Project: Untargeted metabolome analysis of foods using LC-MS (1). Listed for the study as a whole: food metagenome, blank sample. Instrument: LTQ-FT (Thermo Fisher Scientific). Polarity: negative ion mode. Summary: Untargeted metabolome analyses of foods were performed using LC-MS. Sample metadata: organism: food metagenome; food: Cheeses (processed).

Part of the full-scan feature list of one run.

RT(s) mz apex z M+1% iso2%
2116 661.232 3.5e4 1 22 -
2117 1206.517 1.1e5 1 54 22
2117 602.754 8.4e4 2 53 -
2117 768.283 6.9e4 1 23 -
2117 1031.900 6.5e4 2 119 -
2119 806.326 6.5e4 1 40 9
2119 494.190 5.2e4 1 21 -
2119 827.416 5.2e4 1 33 -
2119 925.585 4.8e4 1 42 -
2119 784.411 3.1e4 1 49 -
2119 1238.788 2.6e4 1 73 -
2121 887.448 1.3e5 1 39 11
2121 981.517 3.5e4 2 109 -
2121 725.384 3.2e4 1 34 -
2122 864.438 6.7e4 1 40 -
2122 487.241 6.1e4 1 23 -
2122 561.205 4.2e4 1 24 -
2124 1228.694 9.6e4 - - -
2124 1078.560 7.1e4 1 65 28
2124 587.269 6.0e4 1 27 -
2126 1023.543 1.5e5 1 54 16
2126 571.383 7.4e4 1 26 -
2126 401.241 7.3e4 1 18 -
2126 910.526 4.3e4 1 48 -
2126 1381.764 3.9e4 1 70 42
2126 913.514 3.1e4 1 49 -
2126 1063.597 2.6e4 1 56 -
2127 945.532 6.6e4 1 55 -
2127 602.305 3.4e4 1 31 -
2127 1110.953 3.2e4 2 126 -
2127 690.590 3.0e4 - - -
2127 613.859 2.8e4 - - -
2129 557.277 9.6e4 1 31 -
2129 805.426 5.2e4 1 51 -
2129 690.579 3.3e4 - - -
2129 613.850 2.9e4 - - -
2129 561.784 2.9e4 - - -
2129 761.451 2.7e4 - - -
2129 1372.767 2.5e4 1 63 -
2131 1207.724 5.4e4 1 75 24
2131 688.316 3.4e4 1 26 -
2131 672.394 3.2e4 1 30 -
2131 676.232 2.6e4 1 36 -
2133 915.443 1.0e5 1 32 9
2133 916.482 6.2e4 1 42 -
2133 1106.566 6.0e4 1 56 -
2133 340.188 2.8e4 - - -
2133 675.394 2.7e4 1 34 -
2135 1219.698 1.4e5 1 68 22
2135 1286.632 6.2e4 1 64 35
2135 1175.635 4.4e4 1 54 20
2135 812.421 4.2e4 1 51 -
2137 1294.758 1.1e5 1 70 29
2137 587.309 9.7e4 1 36 -
2137 1195.615 9.2e4 1 58 27
2137 690.850 4.2e4 - - -
2137 613.817 3.6e4 - - -
2139 1382.713 1.3e5 1 75 -
2139 1094.479 8.9e4 1 50 -
2139 358.192 4.2e4 - - -
2139 1086.624 4.0e4 1 50 -
2139 1032.402 3.9e4 2 63 -
2139 690.534 3.6e4 - - -
2139 359.196 2.7e4 - - -
2141 1311.736 2.9e4 1 67 -
2143 479.263 5.4e4 - - -
2143 620.331 4.7e4 1 29 -
2143 1129.655 4.4e4 - - -
2143 1347.795 3.7e4 1 81 -
2143 957.554 3.3e4 1 57 -
2143 689.410 3.2e4 1 45 -
2143 928.455 3.0e4 - - -
2143 555.283 2.8e4 1 45 -
2143 903.500 2.6e4 - - -
2145 758.359 1.5e5 1 32 -
2145 695.389 1.1e5 - - -
2145 769.459 4.6e4 1 42 -
2145 523.289 4.0e4 1 24 -
2145 1244.704 3.8e4 1 81 -
2145 529.216 3.7e4 - - -
2147 952.528 1.1e5 1 47 -
2147 789.199 4.1e4 - - -
2147 1066.573 3.9e4 1 66 -
2147 1094.604 3.3e4 1 47 -
2149 996.050 1.2e5 2 101 -
2149 997.486 7.6e4 1 42 18
2149 613.842 4.6e4 - - -
2149 789.221 3.5e4 - - -
2149 874.470 3.0e4 - - -
2150 1304.182 1.5e5 2 109 -
2150 1341.712 1.5e5 2 177 -
2150 552.439 3.7e4 - - -
2150 717.333 3.5e4 - - -
2150 472.242 3.3e4 - - -
2150 394.602 3.2e4 - - -
2150 424.956 2.8e4 - - -
2150 1381.060 2.8e4 - - -
2152 1193.695 8.8e4 1 63 24
2152 1107.589 7.5e4 1 60 -
2152 821.420 7.2e4 2 103 -
2152 1291.674 5.9e4 1 58 -
2152 613.824 5.4e4 - - -
2152 690.545 5.3e4 - - -
2152 224.922 5.1e4 - - -
2152 225.123 2.9e4 - - -
2153 1125.505 1.1e5 1 22 -
2153 1384.218 8.6e4 2 130 -
2153 780.395 8.6e4 1 34 26
2153 1138.594 8.4e4 1 67 22
2153 1146.560 7.6e4 1 60 23
2153 1178.498 5.5e4 1 69 25
2153 789.188 3.5e4 - - -
2153 1037.536 2.7e4 - - -
2155 1109.578 9.4e4 1 63 22
2155 600.301 9.3e4 1 23 -
2155 833.400 5.8e4 2 84 -
2155 555.315 4.2e4 - - -
2155 1262.082 4.2e4 2 132 -
2155 1165.068 4.1e4 2 139 -
2157 595.310 4.0e4 1 33 -
2157 1208.665 3.8e4 1 67 23
2159 636.704 4.3e4 2 57 -
2159 916.478 3.7e4 1 40 -
2159 1076.530 2.8e4 - - -
2159 677.801 2.6e4 2 47 -
2160 630.308 5.8e4 - - -
2160 774.353 4.3e4 1 37 -
2160 559.265 3.5e4 - - -
2160 819.390 2.5e4 - - -
2162 1195.611 1.2e5 1 65 21
2162 711.369 7.7e4 1 34 -
2164 468.319 1.6e5 1 21 -
2164 658.258 1.2e5 1 26 -
2164 1211.605 6.2e4 1 73 26
2164 911.432 5.6e4 1 43 10
2164 941.459 4.9e4 1 50 -
2164 613.806 3.5e4 - - -
2164 690.530 3.2e4 - - -
2166 261.125 8.6e4 1 14 -
2166 602.275 7.7e4 - - -
2166 701.399 5.4e4 1 38 -
2166 828.328 4.8e4 1 34 -
2167 819.338 9.3e4 1 34 10
2167 756.427 9.0e4 1 38 -
2167 1082.566 8.2e4 1 49 18
2167 415.220 4.1e4 - - -
2167 1040.423 3.0e4 1 51 -
2167 252.088 2.8e4 - - -
2169 529.216 6.7e4 1 21 -
2171 902.438 1.2e5 - - -
2171 1102.106 6.6e4 2 147 -
2171 700.334 5.1e4 2 61 -
2171 1225.623 5.1e4 1 64 18
2171 1153.586 4.6e4 1 58 -
2171 753.415 4.4e4 1 40 -
2171 1271.633 3.7e4 1 56 23
2172 525.272 7.5e4 - - -
2172 1106.523 5.2e4 1 34 -
2172 387.141 2.6e4 1 20 -
2174 1009.550 1.1e5 1 57 15
2174 1194.522 3.2e4 1 66 -
2176 1052.557 1.4e5 1 55 22
2176 1238.619 1.0e5 1 62 24
2176 390.204 4.1e4 1 18 -
2176 552.462 2.7e4 - - -
2177 1105.520 9.3e4 - - -
2177 903.442 5.2e4 - - -
2177 654.352 4.2e4 1 25 -
2177 568.290 3.1e4 - - -
2177 935.369 3.1e4 - - -
2177 840.413 2.8e4 - - -
2177 1221.628 2.7e4 1 67 38
2179 640.811 1.1e5 2 50 -
2179 1282.632 1.1e5 1 69 23
2179 744.368 6.9e4 1 37 -
2179 1147.013 4.7e4 1 23 -
2179 613.847 4.1e4 - - -
2179 726.325 3.7e4 1 37 -
2179 755.442 3.4e4 - - -
2180 652.295 1.5e5 1 41 -
2180 690.562 4.8e4 - - -
2180 1285.639 3.5e4 1 56 -
2180 484.213 3.4e4 - - -
2180 552.452 3.2e4 - - -
2182 821.406 7.7e4 1 33 -
2182 966.349 2.5e4 1 37 -
2184 885.470 1.4e5 1 42 11
2184 513.232 5.5e4 1 25 -
2184 771.408 4.8e4 1 35 -
2184 668.364 4.7e4 1 36 -
2184 789.211 3.6e4 - - -
2184 1253.622 3.0e4 1 99 -
2185 936.460 9.7e4 1 57 -
2185 646.259 9.7e4 1 34 -
2185 658.259 8.5e4 1 27 -
2185 975.533 3.9e4 1 39 -
2185 901.429 3.6e4 - - -
2185 1357.696 2.7e4 1 56 -
2185 677.364 2.5e4 - - -
2187 553.231 1.1e5 1 26 -
2187 844.364 1.1e5 2 77 -
2187 711.384 6.2e4 1 38 -
2187 1027.477 6.1e4 1 47 -
2187 656.363 5.6e4 1 24 -
2187 853.448 4.6e4 1 36 -
2187 757.390 3.6e4 1 45 -
2187 800.417 3.5e4 1 36 -
2187 1150.143 3.4e4 2 108 -
2187 1381.050 3.3e4 - - -
2187 1439.791 3.1e4 - - -
2189 1081.536 1.0e5 1 52 21
2189 1018.067 8.4e4 2 115 -
2189 613.815 6.1e4 - - -
2189 690.540 5.8e4 - - -
2189 1280.727 5.0e4 1 90 34
2189 789.190 4.2e4 - - -
2189 552.435 3.9e4 - - -
2189 1440.294 2.6e4 - - -
2190 1041.071 1.3e5 2 137 -
2190 819.339 7.9e4 1 28 -
2190 1264.649 4.8e4 1 77 34
2190 762.366 4.0e4 1 31 -
2190 1010.639 2.9e4 - - -
2192 968.473 8.0e4 1 40 -
2192 1300.625 4.0e4 - - -
2192 552.422 3.3e4 - - -
2194 740.440 3.2e4 - - -
2194 807.918 3.1e4 2 89 -
2194 1403.276 2.7e4 2 159 -
2194 740.453 2.6e4 1 39 -
2196 740.343 8.7e4 1 30 12
2196 148.080 7.1e4 - - -
2196 740.420 5.4e4 - - -
2196 740.426 4.2e4 - - -
2196 740.330 3.4e4 1 48 -
2196 855.907 3.0e4 2 81 -
2196 740.311 2.7e4 1 32 -
2196 252.088 2.6e4 - - -
2196 993.482 2.5e4 1 50 -
2197 1092.525 7.6e4 1 51 16
2197 1074.563 5.7e4 1 46 -
2197 499.205 4.6e4 - - -
2197 741.347 3.6e4 1 29 -
2197 776.361 2.6e4 1 51 -
2197 1019.520 2.6e4 2 133 -
2199 1330.697 9.9e4 1 75 29
2199 1241.669 8.3e4 1 61 32
2199 1114.485 4.1e4 1 47 -
2200 583.274 1.1e5 - - -
2200 833.418 3.9e4 2 57 -
2200 497.250 3.4e4 - - -
2202 502.289 1.5e5 1 17 -
2202 690.545 6.1e4 - - -
2202 552.441 4.2e4 - - -
2202 293.124 3.2e4 - - -
2202 424.954 3.0e4 - - -
2203 834.403 3.4e4 - - -
2203 585.326 2.7e4 - - -
2203 424.960 2.6e4 - - -
2203 633.326 2.6e4 - - -
2205 1014.460 9.3e4 1 49 -
2205 1085.041 8.8e4 2 129 -
2205 552.457 4.2e4 - - -
2205 697.318 3.3e4 - - -
2205 809.388 2.7e4 2 84 -
2206 613.839 6.5e4 - - -
2206 941.460 5.8e4 1 38 -
2206 631.311 4.5e4 1 30 -
2206 634.286 4.4e4 1 24 -
2206 629.262 4.4e4 - - -
2206 640.332 4.3e4 1 28 -
2206 424.966 3.5e4 - - -
2206 791.868 2.8e4 - - -
2206 920.742 2.7e4 - - -
2206 1348.939 2.7e4 - - -
2206 810.373 2.6e4 - - -
2208 865.379 8.6e4 1 51 -
2208 1221.597 4.1e4 1 66 -
2209 589.321 1.7e5 1 25 -
2209 911.450 1.4e5 1 50 14
2209 690.581 5.4e4 - - -
2209 613.851 5.0e4 - - -
2209 1298.641 4.4e4 2 167 -
2209 173.089 4.0e4 - - -
2209 876.432 3.3e4 1 60 -
2209 903.396 3.3e4 1 41 -
2209 690.601 3.1e4 - - -
2211 774.354 1.4e5 1 32 -
2211 1042.644 9.6e4 1 51 20
2211 1088.650 4.3e4 1 75 -
2211 887.404 3.5e4 1 41 -
2211 355.163 3.4e4 - - -
2211 614.315 2.9e4 - - -
2212 613.830 6.0e4 - - -
2212 487.242 5.0e4 - - -
2212 220.065 4.5e4 - - -
2212 1350.208 3.8e4 2 108 -
2212 626.289 3.8e4 - - -
2212 1424.660 3.3e4 1 86 -
2214 1253.591 1.3e5 1 65 27
2214 747.391 4.1e4 1 39 -
2214 969.056 3.2e4 - - -
2214 1004.532 3.0e4 1 62 28
2214 552.466 2.9e4 - - -
2214 1356.597 2.9e4 1 81 -
2215 920.442 5.2e4 1 33 -
2215 424.977 2.9e4 - - -
2217 960.444 9.6e4 1 51 15
2217 1399.751 3.8e4 1 58 26
2217 737.343 2.9e4 - - -
2218 1096.556 1.2e5 1 49 -
2218 754.412 7.6e4 1 34 -
2218 613.858 4.5e4 - - -
2218 736.350 2.9e4 - - -
2218 583.310 2.9e4 1 32 -
2221 1039.546 1.3e5 1 49 12
2221 731.348 9.9e4 1 34 -
2221 949.465 9.7e4 1 48 13
2221 672.304 9.4e4 1 29 -
2221 1223.648 7.7e4 1 72 23
2221 1140.522 4.7e4 1 45 -
2223 620.243 1.5e5 1 19 -
2223 1370.791 6.1e4 1 85 38
2223 808.438 5.4e4 1 39 -
2223 1092.525 4.3e4 1 58 -
2223 1183.610 3.5e4 1 30 -
2223 552.445 3.5e4 - - -
2223 1258.639 3.3e4 1 67 -
2223 424.959 2.9e4 - - -
2223 1143.610 2.8e4 - - -
2224 586.237 7.6e4 1 22 -
2224 499.205 7.1e4 1 22 -
2224 690.554 6.2e4 - - -
2224 613.827 5.9e4 - - -
2224 715.280 5.9e4 1 30 -
2224 460.373 2.6e4 - - -
2226 1139.591 5.7e4 1 45 18
2226 876.410 5.4e4 1 33 -
2226 789.220 4.7e4 - - -
2226 370.162 3.2e4 - - -
2226 825.329 2.7e4 - - -
2227 1182.606 4.9e4 - - -
2227 1469.697 2.9e4 1 129 49
2229 1031.567 7.7e4 1 47 -
2229 854.458 7.1e4 1 44 14
2229 690.565 6.9e4 - - -
2229 789.206 5.1e4 - - -
2229 647.327 4.6e4 - - -
2229 854.372 4.5e4 1 55 -
2229 552.453 4.5e4 - - -
2229 761.278 4.0e4 1 30 -
2229 394.612 4.0e4 - - -
2229 854.477 3.9e4 1 33 25
2229 424.969 3.6e4 - - -
2229 854.358 2.8e4 - - -
2229 1246.590 2.8e4 1 58 -
2229 502.232 2.8e4 - - -
2229 920.745 2.6e4 - - -
2229 460.380 2.6e4 - - -
2229 854.349 2.6e4 - - -
2231 925.465 1.2e5 1 50 11
2231 613.837 7.1e4 - - -
2231 170.890 5.9e4 - - -
2231 827.417 4.8e4 1 38 -
2231 552.461 4.4e4 - - -
2231 1028.428 2.6e4 1 57 -
2232 983.472 1.4e5 1 47 -
2232 1138.595 3.4e4 - - -
2234 955.476 6.2e4 1 46 -
2234 613.846 5.4e4 - - -
2234 1031.472 5.2e4 1 49 -
2234 394.618 3.0e4 - - -
2234 424.975 2.9e4 - - -
2236 718.364 5.2e4 1 34 -
2236 605.368 4.5e4 - - -
2236 969.456 3.1e4 1 44 -
2236 837.834 2.9e4 2 84 -
2236 1326.583 2.6e4 1 52 -
2237 1368.651 1.0e5 1 54 22
2237 683.819 8.1e4 2 83 -
2237 585.326 7.1e4 1 22 -
2237 873.411 3.7e4 1 53 -
2237 560.255 3.1e4 - - -
2237 909.438 2.9e4 - - -
2239 540.247 2.7e4 1 32 -
2239 964.491 2.7e4 - - -
2241 558.269 4.1e4 - - -
2241 1173.559 3.8e4 1 64 -
2241 1117.455 3.1e4 - - -
2243 1205.619 9.6e4 - - -
2243 841.445 8.0e4 1 41 -
2243 939.481 6.8e4 1 58 -
2243 785.407 6.4e4 1 36 -
2243 1110.563 3.7e4 1 60 -
2243 1244.585 3.2e4 - - -
2244 1269.564 7.5e4 1 52 21
2244 715.280 5.5e4 1 28 -
2244 1323.700 4.1e4 1 85 28
2244 852.496 4.0e4 1 36 -
2244 1194.450 3.4e4 1 49 -
